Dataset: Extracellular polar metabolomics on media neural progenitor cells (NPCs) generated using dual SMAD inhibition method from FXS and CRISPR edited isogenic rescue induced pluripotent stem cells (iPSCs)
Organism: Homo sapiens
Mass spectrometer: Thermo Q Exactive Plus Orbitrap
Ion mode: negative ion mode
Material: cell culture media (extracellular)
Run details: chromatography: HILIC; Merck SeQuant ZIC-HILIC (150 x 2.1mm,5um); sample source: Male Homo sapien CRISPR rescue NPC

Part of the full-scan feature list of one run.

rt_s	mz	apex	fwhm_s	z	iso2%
513	153.030	9.1e4	24	-	-
515	231.060	3.4e5	8	-	-
515	355.978	3.3e5	9	-	-
515	135.029	1.4e5	9	-	-
515	104.030	9.4e4	6	-	-
515	104.038	9.3e4	10	-	-
515	187.108	7.1e4	27	-	-
515	94.950	7.0e4	27	-	-
515	237.060	6.1e4	24	-	-
515	278.999	1.4e5	10	-	-
516	72.008	2.7e5	14	-	-
516	150.022	2.6e5	10	-	-
516	235.072	2.2e5	31	-	-
516	337.968	1.3e5	10	-	-
516	145.990	1.0e5	14	-	-
516	144.014	1.0e5	11	-	-
516	164.001	8.4e4	10	-	-
516	197.092	7.3e4	11	-	-
516	139.003	6.8e4	9	-	-
517	80.964	5.9e5	23	-	-
517	105.037	5.6e5	13	-	-
517	488.163	3.1e5	13	1	6
517	273.058	1.4e5	11	-	-
517	279.997	1.4e5	11	-	-
517	104.037	1.3e5	7	-	-
517	182.012	1.2e5	10	-	-
517	295.052	6.9e4	11	-	-
517	285.986	6.6e4	10	-	-
517	301.053	6.4e4	19	-	-
517	220.101	6.0e4	4	-	-
519	133.050	6.4e5	53	1	-
519	130.050	4.5e5	7	-	-
519	132.029	2.6e5	4	-	-
519	94.976	1.7e5	6	-	-
519	267.012	1.1e5	11	-	-
519	170.081	8.6e4	29	-	-
519	128.039	8.5e4	6	-	-
519	191.019	8.4e4	36	-	-
519	314.097	8.0e4	13	-	-
519	411.057	6.8e4	24	1	-
519	125.043	6.7e4	6	-	-
519	137.060	6.3e4	13	-	-
519	273.070	1.2e5	9	1	-
520	129.038	7.6e5	11	-	-
520	120.065	3.7e5	9	-	-
520	147.042	2.8e5	11	-	-
520	320.011	2.8e5	10	-	-
520	315.069	1.7e5	7	1	-
520	337.051	1.7e5	10	-	-
520	337.063	1.5e5	10	-	-
520	193.035	1.2e5	32	-	-
520	297.022	1.0e5	10	-	-
520	186.040	9.2e4	37	-	-
520	359.045	8.2e4	11	1	-
520	388.892	7.5e4	21	1	-
520	231.018	6.8e4	13	-	-
520	379.978	6.0e4	11	-	-
521	397.989	4.2e5	11	1	-
522	116.070	4.6e5	106	-	-
522	315.081	3.5e5	10	1	-
522	156.029	9.4e4	16	-	-
522	353.028	7.9e4	10	1	-
523	91.029	7.7e5	6	-	-
523	133.051	5.6e5	6	-	-
523	148.051	4.3e5	6	-	-
523	168.027	4.0e5	14	-	-
523	147.067	3.7e5	7	-	-
523	133.059	1.5e5	4	-	-
523	152.046	1.5e5	6	-	-
523	135.029	1.5e5	20	-	-
523	200.094	1.4e5	11	-	-
523	108.055	1.2e5	13	-	-
523	166.061	1.2e5	13	-	-
523	132.019	1.2e5	7	-	-
523	151.062	1.2e5	16	-	-
523	96.055	1.1e5	10	-	-
523	212.094	1.1e5	9	-	-
523	186.025	1.1e5	11	-	-
523	146.054	1.1e5	10	-	-
523	146.056	1.1e5	9	-	-
523	169.050	1.0e5	14	-	-
523	211.073	9.1e4	11	-	-
523	76.990	8.6e4	10	-	-
523	158.126	7.7e4	13	-	-
523	331.046	7.3e4	10	-	-
523	126.018	7.0e4	13	-	-
523	217.072	6.9e4	6	-	-
525	146.064	1.2e5	24	-	-
525	134.041	8.5e4	7	-	-
525	75.993	7.1e4	11	-	-
525	122.060	6.4e4	16	-	-
526	130.086	7.5e5	13	-	-
526	247.039	6.7e4	11	-	-
527	91.029	5.6e5	19	-	-
527	163.049	7.3e4	10	-	-
528	301.066	9.3e4	8	-	-
529	144.066	2.1e5	98	-	-
529	132.035	1.3e5	12	-	-
529	174.066	7.2e4	16	-	-
529	153.066	6.9e4	7	-	-
529	117.054	6.8e4	42	-	-
529	158.035	6.2e4	6	-	-
529	197.092	6.0e4	13	-	-
530	124.039	7.0e5	69	1	-
530	166.017	1.4e5	55	-	-
530	114.027	1.0e5	89	-	-
530	192.066	7.2e4	20	-	-
530	152.034	7.2e4	82	-	-
530	167.057	6.9e4	36	-	-
532	74.992	4.1e5	20	-	-
532	178.061	7.7e4	9	-	-
532	177.040	6.6e4	7	-	-
532	118.003	6.0e4	11	-	-
533	80.964	5.3e5	16	-	-
533	154.011	2.8e5	16	-	-
533	287.050	1.7e5	9	1	-
533	94.982	1.6e5	20	-	-
533	133.026	9.8e4	10	-	-
533	76.990	6.8e4	32	-	-
533	461.951	6.8e4	14	1	14
533	287.038	6.7e4	10	1	-
533	169.061	6.6e4	7	-	-
533	305.996	6.4e4	12	-	-
533	224.023	6.2e4	9	-	-
533	383.973	1.6e5	14	1	10
535	157.013	4.3e5	24	-	-
535	112.015	2.0e5	13	-	-
535	132.024	1.1e5	16	-	-
535	172.009	9.3e4	16	-	-
535	330.980	6.3e4	6	-	-
536	94.976	2.0e5	7	-	-
536	94.991	1.3e5	22	-	-
536	194.004	7.3e4	14	-	-
536	474.147	1.5e5	14	1	-
538	120.019	9.5e4	9	-	-
538	134.041	8.3e4	17	-	-
538	164.071	8.0e4	13	-	-
538	199.073	7.3e4	6	-	-
538	150.055	7.2e4	16	-	-
538	79.956	6.4e4	34	-	-
539	74.023	6.3e5	59	-	-
539	85.028	5.6e5	49	-	-
539	363.984	1.2e5	24	-	-
539	177.040	7.6e4	6	-	-
539	118.003	7.0e4	6	-	-
539	162.030	6.1e4	6	-	-
540	95.009	8.0e4	62	-	-
542	135.030	1.0e5	6	-	-
543	80.964	4.9e5	7	-	-
543	190.017	4.9e5	30	-	-
543	210.931	3.7e5	68	-	-
543	239.140	2.1e5	159	-	-
543	209.934	1.0e5	63	-	-
543	158.126	7.0e4	10	-	-
545	172.949	9.1e4	13	-	-
545	172.964	8.8e4	12	-	-
545	274.105	8.4e4	9	-	-
545	78.973	7.9e4	33	-	-
545	75.993	7.2e4	19	-	-
546	134.035	8.3e5	6	-	-
546	157.051	7.7e5	6	-	-
546	120.056	7.5e5	6	-	-
546	92.024	7.4e5	6	-	-
546	171.067	7.2e5	6	-	-
546	133.050	6.9e5	13	-	-
546	136.050	6.6e5	6	-	-
546	159.067	6.2e5	6	-	-
546	130.040	6.0e5	6	-	-
546	175.062	4.9e5	6	-	-
546	108.019	4.8e5	6	-	-
546	150.066	4.8e5	6	-	-
546	149.046	4.4e5	6	-	-
546	124.050	4.4e5	6	-	-
546	162.066	3.8e5	6	-	-
546	189.077	3.7e5	6	-	-
546	172.062	3.7e5	6	-	-
546	202.073	3.5e5	6	-	-
546	173.046	3.3e5	6	-	-
546	177.077	3.3e5	6	-	-
546	144.056	3.1e5	6	-	-
546	160.051	3.0e5	6	-	-
546	173.082	3.0e5	6	-	-
546	187.062	2.9e5	6	-	-
546	133.040	2.4e5	4	-	-
546	164.046	2.2e5	4	-	-
546	158.046	2.2e5	6	-	-
546	116.024	2.2e5	10	-	-
546	201.077	2.1e5	6	-	-
546	214.073	2.1e5	7	-	-
546	135.030	2.0e5	6	-	-
546	213.089	2.0e5	6	-	-
546	210.078	2.0e5	17	-	-
546	152.045	2.0e5	4	-	-
546	150.030	1.8e5	6	-	-
546	183.067	1.8e5	7	-	-
546	200.093	1.8e5	4	-	-
546	178.061	1.8e5	6	-	-
546	191.057	1.6e5	6	-	-
546	166.061	1.5e5	4	-	-
546	110.043	1.5e5	6	-	-
